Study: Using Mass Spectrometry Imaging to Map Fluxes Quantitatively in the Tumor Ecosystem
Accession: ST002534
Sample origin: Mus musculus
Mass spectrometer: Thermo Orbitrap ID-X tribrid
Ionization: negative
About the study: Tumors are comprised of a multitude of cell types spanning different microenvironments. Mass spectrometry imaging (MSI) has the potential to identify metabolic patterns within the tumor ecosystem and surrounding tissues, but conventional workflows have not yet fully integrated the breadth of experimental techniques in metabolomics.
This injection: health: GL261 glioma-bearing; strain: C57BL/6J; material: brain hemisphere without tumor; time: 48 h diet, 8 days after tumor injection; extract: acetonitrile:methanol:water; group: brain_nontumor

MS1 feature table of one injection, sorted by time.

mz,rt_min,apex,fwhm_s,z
172.987,3.40,1.4e3,17,-
270.946,3.43,2.4e4,13,1
256.236,3.43,1.2e4,169,-
254.882,3.43,7.2e3,13,-
258.921,3.43,5.7e3,35,-
140.986,3.43,4.7e3,23,-
231.088,3.43,4.5e3,13,-
252.935,3.43,3.2e3,12,-
332.859,3.43,2.9e3,12,-
330.861,3.43,2.7e3,8,-
361.038,3.43,1.7e3,15,-
416.873,3.43,1.5e3,17,-
83.025,3.46,1.4e4,135,-
164.071,3.46,8.2e3,8,-
121.029,3.46,6.7e3,19,-
117.929,3.46,4.6e3,29,-
83.014,3.46,4.1e3,39,-
723.351,3.46,3.6e3,12,-
117.019,3.46,3.3e3,21,-
254.698,3.46,3.3e3,40,-
732.026,3.46,2.9e3,19,3
87.003,3.46,2.7e3,46,-
74.025,3.46,2.7e3,38,-
173.082,3.46,2.4e3,65,-
518.849,3.46,1.9e3,27,-
145.062,3.46,1.5e3,15,-
68.996,3.46,1.4e3,80,-
154.945,3.50,4.5e3,12,-
123.902,3.50,4.2e3,52,-
98.025,3.50,4.2e3,44,-
292.892,3.50,3.8e3,29,-
132.929,3.50,3.4e3,15,-
233.030,3.50,3.3e3,39,-
161.045,3.50,3.3e3,21,-
154.087,3.50,2.3e3,68,-
157.087,3.50,1.6e3,65,-
473.846,3.50,1.5e3,33,-
518.852,3.50,1.5e3,13,-
94.990,3.50,1.4e3,12,-
336.898,3.53,1.9e4,33,-
237.125,3.53,1.2e4,168,-
722.352,3.53,9.2e3,29,3
193.072,3.53,9.0e3,15,-
173.009,3.53,8.9e3,15,-
474.843,3.53,6.8e3,31,1
145.014,3.53,6.3e3,15,-
102.056,3.53,4.2e3,84,-
396.866,3.53,4.1e3,31,-
820.574,3.53,3.9e3,27,1
121.041,3.53,2.7e3,39,-
338.895,3.53,2.5e3,35,-
79.030,3.53,2.2e3,23,-
115.040,3.53,2.2e3,8,-
413.880,3.53,2.1e3,41,-
135.066,3.53,1.9e3,25,-
450.948,3.53,1.7e3,35,-
144.975,3.53,1.6e3,19,-
344.035,3.53,1.5e3,29,-
78.959,3.56,1.9e4,17,-
101.061,3.56,4.3e3,15,-
169.098,3.56,4.2e3,61,-
100.986,3.56,3.4e3,14,-
219.051,3.56,2.5e3,25,-
723.693,3.56,1.9e3,17,-
105.936,3.56,1.8e3,21,-
371.974,3.56,1.3e3,33,-
93.001,3.59,2.5e4,88,-
75.962,3.59,1.9e4,25,-
116.927,3.59,8.6e3,31,-
117.929,3.59,5.9e3,14,-
155.947,3.59,4.0e3,31,-
731.698,3.59,3.8e3,19,3
91.040,3.59,3.0e3,88,-
156.944,3.59,2.9e3,29,-
189.004,3.59,2.7e3,19,-
73.029,3.59,2.4e3,37,-
794.558,3.59,1.3e3,39,1
236.005,3.63,2.0e4,37,-
99.009,3.63,2.0e4,59,-
235.954,3.63,1.6e4,27,-
165.075,3.63,1.1e4,14,-
414.876,3.63,5.9e3,29,-
194.940,3.63,5.7e3,31,-
149.045,3.63,5.1e3,10,-
482.255,3.63,4.8e3,35,-
147.045,3.63,4.7e3,14,-
93.019,3.63,4.7e3,37,-
173.957,3.63,4.0e3,35,1
170.997,3.63,3.9e3,48,-
185.022,3.63,3.9e3,17,-
171.139,3.63,3.6e3,84,-
132.929,3.63,3.5e3,27,-
311.169,3.63,3.5e3,27,-
116.934,3.63,2.8e3,41,-
313.931,3.63,2.1e3,25,-
358.880,3.63,1.9e3,33,-
74.025,3.63,1.8e3,8,-
297.153,3.63,1.4e3,39,-
101.024,3.66,2.3e4,95,-
88.040,3.66,5.2e3,15,-
347.823,3.66,3.9e3,29,-
723.357,3.66,3.8e3,16,-
338.037,3.66,2.9e3,14,-
521.734,3.66,2.7e3,37,-
176.929,3.66,2.2e3,31,-
192.023,3.66,1.8e3,23,-
790.533,3.66,1.8e3,27,-
236.953,3.66,1.6e3,27,-
94.001,3.66,1.6e3,138,-
298.914,3.66,1.4e3,31,-
174.955,3.69,2.5e3,17,-
476.840,3.69,1.6e3,23,-
276.932,3.72,1.2e4,35,-
166.052,3.72,9.3e3,32,-
254.011,3.72,6.9e3,21,-
723.022,3.72,6.9e3,31,-
96.985,3.72,4.4e3,32,-
93.001,3.72,4.2e3,39,-
337.898,3.72,4.1e3,37,-
78.958,3.72,3.9e3,14,-
101.023,3.72,3.6e3,27,-
155.046,3.72,3.5e3,17,-
482.757,3.72,2.9e3,37,-
277.931,3.72,2.8e3,33,-
142.998,3.72,2.7e3,27,-
820.566,3.72,2.5e3,23,1
415.876,3.72,2.1e3,31,-
196.904,3.72,2.1e3,8,-
370.868,3.72,1.7e3,33,-
236.001,3.72,1.4e3,29,-
436.858,3.72,1.4e3,29,-
203.067,3.72,1.4e3,23,-
440.873,3.72,1.4e3,23,-
89.024,3.75,2.5e4,10,-
272.883,3.75,1.9e4,33,-
173.009,3.75,1.4e4,21,-
293.176,3.75,1.1e4,126,1
195.906,3.75,1.0e4,33,1
157.123,3.75,1.0e4,25,-
155.002,3.75,8.1e3,65,-
198.954,3.75,7.3e3,42,-
87.009,3.75,7.1e3,56,-
151.026,3.75,6.5e3,8,-
335.902,3.75,4.4e3,33,-
100.986,3.75,3.9e3,27,-
117.019,3.75,3.8e3,65,-
273.883,3.75,3.6e3,25,-
508.223,3.75,3.3e3,25,2
253.031,3.75,3.3e3,29,-
275.935,3.75,3.2e3,35,-
350.860,3.75,3.1e3,25,1
197.958,3.75,2.6e3,42,-
274.881,3.75,2.0e3,25,-
546.938,3.75,2.0e3,29,-
179.056,3.75,1.8e3,31,-
834.533,3.75,1.8e3,12,-
511.245,3.75,1.7e3,27,2
227.165,3.75,1.6e3,47,-
196.903,3.75,1.6e3,27,-
354.960,3.75,1.5e3,35,-
278.929,3.75,1.4e3,29,-
338.478,3.75,1.3e3,21,-
145.014,3.79,2.0e4,21,-
75.962,3.79,1.7e4,8,-
522.238,3.79,1.1e4,31,2
117.929,3.79,8.5e3,10,-
92.025,3.79,4.7e3,17,-
192.911,3.79,3.4e3,29,-
310.902,3.79,3.4e3,29,1
239.140,3.79,2.2e3,40,-
165.040,3.79,2.1e3,17,-
162.982,3.79,2.1e3,39,-
468.239,3.79,2.1e3,17,-
256.086,3.79,2.0e3,21,-
632.171,3.79,1.9e3,23,-
497.230,3.79,1.7e3,25,-
134.973,3.79,1.7e3,33,-
100.926,3.79,1.6e3,74,-
177.903,3.79,1.5e3,49,-
123.022,3.79,1.4e3,118,-
237.008,3.79,1.4e3,48,-
126.905,3.82,2.5e4,136,-
99.926,3.82,1.5e4,92,-
219.015,3.82,9.8e3,95,-
372.971,3.82,4.9e3,35,-
91.030,3.82,2.8e3,42,-
187.042,3.82,2.5e3,14,-
93.009,3.82,2.4e3,54,-
236.105,3.82,2.2e3,49,-
348.157,3.82,2.2e3,17,-
93.973,3.82,2.0e3,29,-
717.020,3.82,1.9e3,12,3
89.941,3.82,1.8e3,21,-
118.927,3.82,1.7e3,40,-
79.030,3.82,1.7e3,28,-
732.702,3.82,1.7e3,23,-
471.262,3.82,1.3e3,21,-
96.977,3.85,2.4e4,57,-
717.692,3.85,2.0e4,15,3
130.931,3.85,8.2e3,42,-
